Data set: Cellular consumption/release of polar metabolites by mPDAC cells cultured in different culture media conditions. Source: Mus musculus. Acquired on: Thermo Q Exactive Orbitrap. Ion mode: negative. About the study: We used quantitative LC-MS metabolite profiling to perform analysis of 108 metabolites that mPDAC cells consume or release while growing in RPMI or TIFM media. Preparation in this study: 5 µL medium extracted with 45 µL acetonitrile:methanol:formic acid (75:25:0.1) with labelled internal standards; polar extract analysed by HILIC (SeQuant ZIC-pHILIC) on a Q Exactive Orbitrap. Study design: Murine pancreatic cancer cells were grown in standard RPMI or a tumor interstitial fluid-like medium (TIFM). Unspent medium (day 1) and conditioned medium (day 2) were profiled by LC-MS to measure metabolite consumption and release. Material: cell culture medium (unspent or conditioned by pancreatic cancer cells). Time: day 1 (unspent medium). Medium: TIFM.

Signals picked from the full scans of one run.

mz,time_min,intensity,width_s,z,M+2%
164.841,9.02,1.4e5,8,-,-
290.908,9.02,1.2e5,13,-,-
234.058,9.02,8.2e4,6,-,-
353.057,9.02,7.0e4,7,-,-
97.005,9.02,5.5e4,11,-,-
340.997,9.02,5.2e4,10,-,-
442.870,9.02,4.5e4,7,-,-
201.115,9.02,4.0e4,10,-,-
201.078,9.02,3.7e4,13,-,-
76.960,9.02,3.6e4,6,-,-
114.032,9.04,2.2e5,8,-,-
219.047,9.04,1.9e5,10,-,-
285.048,9.04,1.1e5,8,-,-
273.103,9.04,1.1e5,12,-,-
391.889,9.04,7.2e4,10,-,-
154.882,9.04,6.7e4,15,-,-
329.089,9.04,4.7e4,33,-,-
586.762,9.04,4.5e4,8,-,-
87.009,9.04,3.9e4,51,-,-
336.901,9.06,2.2e5,14,-,-
136.864,9.06,1.4e5,19,-,-
252.069,9.06,1.3e5,11,-,-
268.803,9.06,1.2e5,14,-,-
118.953,9.06,9.1e4,17,-,-
137.893,9.06,6.8e4,10,-,-
85.197,9.06,4.6e4,19,-,-
137.992,9.06,3.9e4,14,-,-
260.807,9.06,3.1e4,12,-,-
152.885,9.08,1.8e5,15,-,-
132.887,9.08,1.7e5,11,-,-
390.889,9.08,1.3e5,13,-,-
159.479,9.08,1.3e5,12,-,-
251.947,9.08,1.1e5,10,-,-
434.896,9.08,9.1e4,10,-,-
197.960,9.08,9.0e4,13,-,-
121.034,9.08,7.6e4,18,-,-
335.905,9.08,7.3e4,14,-,-
159.538,9.08,7.1e4,10,-,-
188.094,9.08,6.4e4,10,-,-
392.886,9.08,6.1e4,16,-,-
